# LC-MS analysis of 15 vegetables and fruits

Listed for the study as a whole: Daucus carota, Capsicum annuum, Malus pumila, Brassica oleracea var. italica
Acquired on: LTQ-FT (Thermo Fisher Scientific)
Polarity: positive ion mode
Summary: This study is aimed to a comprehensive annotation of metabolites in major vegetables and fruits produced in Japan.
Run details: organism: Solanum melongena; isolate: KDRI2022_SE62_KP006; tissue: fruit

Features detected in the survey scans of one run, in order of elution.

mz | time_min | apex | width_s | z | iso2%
298.273 | 64.81 | 2.1e4 | 17 | - | -
962.235 | 64.81 | 2.1e4 | 42 | - | -
843.094 | 64.81 | 2.1e4 | 43 | - | -
656.474 | 64.81 | 1.7e4 | 13 | - | -
726.527 | 64.81 | 1.6e4 | 14 | - | -
259.190 | 64.81 | 1.4e4 | 17 | - | -
706.524 | 64.81 | 1.3e4 | 17 | - | -
1127.638 | 64.81 | 1.2e4 | 28 | - | -
675.540 | 64.81 | 1.2e4 | 13 | - | -
790.566 | 64.85 | 3.8e4 | 17 | 1 | -
1017.396 | 64.92 | 9.3e4 | 54 | 1 | 18
445.243 | 64.92 | 3.2e4 | 29 | - | -
375.201 | 64.92 | 1.7e4 | 26 | - | -
427.231 | 64.92 | 1.4e4 | 20 | - | -
675.265 | 64.99 | 8.5e4 | 23 | 1 | 28
410.238 | 64.99 | 3.2e4 | 20 | - | -
534.320 | 64.99 | 2.1e4 | 20 | - | -
492.274 | 65.06 | 2.9e4 | 20 | 1 | -
843.343 | 65.14 | 1.8e4 | 55 | - | -
510.284 | 65.19 | 1.6e4 | 22 | 1 | -
311.221 | 65.24 | 4.9e4 | 27 | 1 | -
211.132 | 65.24 | 1.9e4 | 16 | - | -
703.274 | 65.24 | 1.7e4 | 27 | - | -
1001.381 | 65.24 | 1.2e4 | 57 | - | -
364.269 | 65.30 | 1.2e5 | 19 | 1 | -
295.226 | 65.30 | 3.9e4 | 31 | 1 | -
229.143 | 65.30 | 2.5e4 | 19 | - | -
385.199 | 65.30 | 2.0e4 | 24 | - | -
369.224 | 65.30 | 1.6e4 | 22 | - | -
687.299 | 65.35 | 2.9e4 | 26 | 1 | -
326.204 | 65.35 | 1.5e4 | 23 | - | -
552.341 | 65.35 | 1.4e4 | 13 | - | -
631.338 | 65.35 | 1.2e4 | 16 | - | -
469.280 | 65.35 | 1.1e4 | 13 | - | -
682.342 | 65.41 | 1.1e5 | 26 | 1 | 13
485.232 | 65.46 | 1.7e4 | 14 | - | -
445.243 | 65.51 | 4.8e4 | 25 | - | -
462.269 | 65.51 | 1.7e4 | 32 | - | -
779.311 | 65.51 | 1.6e4 | 72 | - | -
382.330 | 65.51 | 1.5e4 | 11 | - | -
230.248 | 65.57 | 2.1e4 | 22 | - | -
643.276 | 65.64 | 4.1e4 | 19 | - | -
659.271 | 65.64 | 3.7e4 | 22 | - | -
291.195 | 65.71 | 8.3e4 | 26 | 1 | -
707.340 | 65.71 | 3.8e4 | 19 | 1 | -
706.337 | 65.71 | 3.0e4 | 19 | - | -
343.212 | 65.71 | 2.3e4 | 30 | - | -
675.409 | 65.71 | 2.2e4 | 26 | - | -
691.370 | 65.71 | 2.0e4 | 19 | - | -
999.391 | 65.71 | 1.7e4 | 89 | 1 | -
388.269 | 65.71 | 1.6e4 | 73 | - | -
422.161 | 65.71 | 1.3e4 | 22 | - | -
390.266 | 65.71 | 1.3e4 | 165 | - | -
649.322 | 65.71 | 1.2e4 | 34 | - | -
349.198 | 65.78 | 7.6e4 | 30 | 1 | -
677.020 | 65.78 | 3.5e4 | 32 | - | -
513.305 | 65.78 | 2.0e4 | 22 | - | -
552.347 | 65.78 | 1.5e4 | 22 | - | -
424.305 | 65.78 | 1.4e4 | 10 | - | -
536.334 | 65.83 | 1.2e5 | 26 | 1 | -
344.243 | 65.83 | 8.5e4 | 34 | 1 | -
229.143 | 65.83 | 2.2e4 | 26 | - | -
369.224 | 65.83 | 2.0e4 | 30 | - | -
711.400 | 65.83 | 1.5e4 | 14 | - | -
211.133 | 65.83 | 1.4e4 | 34 | - | -
726.361 | 65.83 | 1.3e4 | 34 | - | -
341.195 | 65.83 | 1.1e4 | 21 | - | -
364.269 | 65.89 | 1.1e5 | 26 | 1 | -
766.462 | 65.89 | 3.6e4 | 21 | 1 | -
365.173 | 65.89 | 3.0e4 | 38 | - | -
370.258 | 65.89 | 2.6e4 | 60 | 1 | -
385.199 | 65.89 | 2.5e4 | 21 | - | -
350.232 | 65.89 | 1.1e4 | 17 | - | -
488.254 | 65.94 | 2.8e4 | 37 | 1 | -
376.233 | 65.94 | 1.7e4 | 61 | - | -
259.190 | 65.94 | 1.6e4 | 19 | - | -
412.253 | 65.94 | 1.6e4 | 441 | - | -
358.260 | 65.94 | 1.1e4 | 25 | - | -
299.305 | 66.01 | 7.2e4 | 15 | - | -
510.284 | 66.01 | 1.8e4 | 22 | - | -
241.143 | 66.07 | 4.3e4 | 22 | - | -
255.159 | 66.07 | 2.1e4 | 22 | - | -
223.133 | 66.07 | 1.9e4 | 19 | - | -
562.315 | 66.07 | 1.3e4 | 19 | - | -
343.295 | 66.07 | 1.2e4 | 22 | - | -
457.279 | 66.14 | 2.7e4 | 37 | - | -
439.267 | 66.14 | 1.1e4 | 26 | - | -
681.263 | 66.20 | 2.1e4 | 29 | - | -
647.305 | 66.26 | 1.2e5 | 29 | 1 | -
424.305 | 66.26 | 1.5e4 | 17 | - | -
633.290 | 66.31 | 2.9e4 | 80 | 1 | -
499.316 | 66.36 | 1.2e4 | 42 | - | -
534.318 | 66.43 | 6.4e4 | 21 | 1 | -
649.317 | 66.43 | 2.0e4 | 54 | - | -
605.441 | 66.56 | 4.7e4 | 19 | 1 | -
764.449 | 66.56 | 2.7e4 | 20 | - | -
485.274 | 66.56 | 2.6e4 | 26 | - | -
343.211 | 66.56 | 2.6e4 | 26 | - | -
360.237 | 66.56 | 2.1e4 | 33 | - | -
221.153 | 66.56 | 1.7e4 | 21 | - | -
